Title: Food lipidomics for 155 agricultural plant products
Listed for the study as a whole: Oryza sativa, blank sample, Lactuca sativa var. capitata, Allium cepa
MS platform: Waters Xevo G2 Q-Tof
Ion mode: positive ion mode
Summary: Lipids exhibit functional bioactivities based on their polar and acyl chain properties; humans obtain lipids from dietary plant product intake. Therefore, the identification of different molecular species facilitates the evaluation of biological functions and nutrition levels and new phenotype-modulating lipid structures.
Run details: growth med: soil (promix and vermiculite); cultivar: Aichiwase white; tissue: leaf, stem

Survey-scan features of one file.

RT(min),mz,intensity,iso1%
1.31,383.258,9.6e2,-
1.31,266.999,4.9e2,-
1.31,519.320,3.7e2,-
1.31,131.056,3.5e2,-
1.32,155.975,3.1e2,-
1.33,599.407,4.4e2,-
1.33,317.291,6.4e2,-
1.33,146.978,3.2e2,-
1.34,298.977,4.1e2,-
1.34,399.255,2.9e2,-
1.34,145.014,3.4e2,-
1.34,655.407,3.3e2,-
1.35,342.301,6.2e2,-
1.35,316.322,5.8e2,-
1.35,181.121,5.1e2,-
1.35,599.414,4.7e2,-
1.35,171.150,4.9e2,-
1.35,177.056,4.0e2,-
1.37,170.128,5.4e2,-
1.37,187.129,4.9e2,-
1.38,267.005,6.1e2,-
1.38,296.257,5.8e2,-
1.38,600.421,2.8e2,-
1.38,266.996,8.8e2,-
1.38,188.958,7.7e2,-
1.38,601.427,6.9e2,-
1.38,599.408,6.8e2,-
1.38,314.263,3.7e2,-
1.38,181.124,3.3e2,-
1.38,295.225,3.0e2,-
1.39,617.409,2.8e2,-
1.40,144.986,4.5e2,-
1.40,190.961,4.3e2,-
1.40,689.420,3.2e2,-
1.40,197.003,5.3e2,-
1.40,144.983,5.1e2,-
1.40,490.944,4.0e2,-
1.40,582.970,3.6e2,-
1.41,149.933,7.4e2,-
1.41,534.913,4.4e2,-
1.41,118.087,9.4e2,-
1.41,267.004,8.2e2,-
1.41,187.133,6.4e2,-
1.41,691.421,3.5e2,-
1.42,492.945,3.1e2,-
1.42,537.921,2.9e2,-
1.43,146.981,4.6e2,-
1.43,136.959,2.9e2,-
1.43,618.439,3.4e2,-
1.44,1017.297,7.0e2,-
1.44,295.232,4.7e2,-
1.45,492.929,4.2e2,-
1.46,490.936,4.6e2,-
1.46,317.289,3.6e2,-
1.47,181.124,3.2e2,-
1.48,147.930,9.8e2,-
1.48,532.349,8.4e2,-
1.48,149.026,6.5e2,-
1.48,537.306,5.5e2,-
1.48,354.265,3.8e2,-
1.48,391.276,3.6e2,-
1.48,269.202,2.7e2,-
1.49,383.260,4.0e2,-
1.49,268.993,3.1e2,-
1.50,267.000,1.0e3,-
1.50,170.131,6.5e2,-
1.50,391.253,3.5e2,-
1.50,261.233,3.2e2,-
1.51,497.311,6.4e2,-
1.51,832.599,4.6e2,-
1.51,129.033,3.5e2,-
1.52,190.958,5.9e2,-
1.52,657.430,5.0e2,-
1.52,171.151,4.7e2,-
1.52,213.182,3.5e2,-
1.52,203.053,2.9e2,-
1.54,147.934,9.0e2,-
1.54,601.418,7.6e2,-
1.54,295.215,4.2e2,-
1.55,585.426,3.6e2,-
1.55,300.284,2.8e2,-
1.56,534.906,9.2e2,-
1.56,131.052,4.3e2,-
1.56,313.273,5.7e2,-
1.56,490.931,3.8e2,-
1.57,538.910,4.4e2,-
1.57,619.417,5.9e2,-
1.57,490.939,4.7e2,-
1.58,584.418,8.2e2,-
1.58,113.043,8.2e2,-
1.58,602.425,5.4e2,-
1.58,537.297,5.1e2,-
1.58,619.441,2.9e2,-
1.58,580.959,3.3e2,-
1.58,391.283,3.8e2,-
1.58,181.090,3.3e2,-
1.59,403.244,6.2e2,-
1.59,337.278,3.8e2,-
1.59,301.214,9.1e2,-
1.59,187.132,5.7e2,-
1.59,313.278,3.6e2,-
1.60,284.332,4.8e2,-
1.60,585.424,4.5e2,-
1.60,295.210,4.1e2,-
1.61,478.294,1.6e3,19
1.61,170.132,4.8e2,-
1.61,187.141,3.1e2,-
1.61,599.414,4.3e2,-
1.62,478.289,1.3e3,30
1.62,235.026,5.5e2,-
1.62,478.310,4.3e2,-
1.62,330.942,3.7e2,-
1.62,284.329,6.5e2,-
1.62,330.164,4.2e2,-
1.62,118.082,3.6e2,-
1.62,136.960,3.2e2,-
1.63,147.932,8.5e2,-
1.63,410.999,6.4e2,-
1.63,388.980,4.8e2,-
1.63,146.984,4.2e2,-
1.64,329.159,1.3e3,-
1.64,361.220,4.8e2,-
1.64,563.049,3.2e2,-
1.65,241.199,4.1e2,-
1.65,617.415,3.6e2,-
1.65,146.981,3.1e2,-
1.65,582.955,6.0e2,-
1.65,187.130,5.6e2,-
1.65,600.420,4.7e2,-
1.66,584.412,7.2e2,-
1.66,599.414,3.7e2,-
1.66,203.060,4.4e2,-
1.66,534.916,2.8e2,-
1.67,344.318,1.3e3,22
1.67,342.302,1.3e3,-
1.67,488.167,4.5e2,-
1.67,388.987,4.4e2,-
1.68,673.423,4.0e2,-
1.68,584.422,6.4e2,-
1.68,619.446,5.0e2,-
1.68,187.136,4.2e2,-
1.68,403.243,3.9e2,-
1.68,303.307,7.1e2,-
1.68,655.413,5.3e2,-
1.69,145.017,3.2e2,-
1.69,391.274,3.3e2,-
1.70,318.298,1.1e3,-
1.70,300.296,2.8e2,-
1.70,213.185,2.8e2,-
1.71,425.088,3.2e2,-
1.71,478.301,3.0e2,-
1.71,279.231,2.7e2,-
1.71,618.426,1.3e3,-
1.71,326.379,1.3e3,-
1.71,199.173,3.4e2,-
1.71,644.490,3.3e2,-
1.72,619.418,7.4e2,-
1.72,838.520,5.3e2,-
1.72,522.342,4.6e2,-
1.72,118.084,3.1e2,-
1.72,318.300,1.0e3,-
1.73,266.999,1.2e3,-
1.73,181.124,4.2e2,-
1.73,519.027,3.9e2,-
1.73,700.448,3.6e2,-
1.73,615.407,3.0e2,-
1.73,326.372,1.0e3,-
1.73,268.998,2.7e2,-
1.74,316.280,3.3e2,-
1.74,1016.807,6.8e2,76
1.74,273.149,6.2e2,-
1.74,226.160,4.9e2,-
1.74,673.412,4.0e2,-
1.75,601.423,1.4e3,32
1.75,674.432,2.8e2,-
1.75,617.414,4.8e2,-
1.75,836.513,4.6e2,-
1.76,1017.039,9.2e2,-
1.76,187.130,3.6e2,-
1.76,368.268,3.6e2,-
1.76,332.311,3.2e2,-
1.76,149.931,6.9e2,-
1.76,273.155,5.3e2,-
1.76,584.433,2.8e2,-
1.76,174.128,1.1e3,-
1.76,190.963,4.9e2,-
1.76,1016.541,4.4e2,89
1.76,298.970,3.7e2,-
1.76,848.498,3.6e2,-
1.76,171.147,3.0e2,-
1.77,367.262,1.6e3,-
1.77,349.251,1.3e3,24
1.77,547.361,8.8e2,-
1.77,1017.062,8.6e2,-
1.77,621.407,3.2e2,-
1.77,182.986,2.8e2,-
1.78,518.339,8.8e2,-
1.78,171.150,4.4e2,-
1.78,512.412,3.8e2,-
1.78,113.047,3.1e2,-
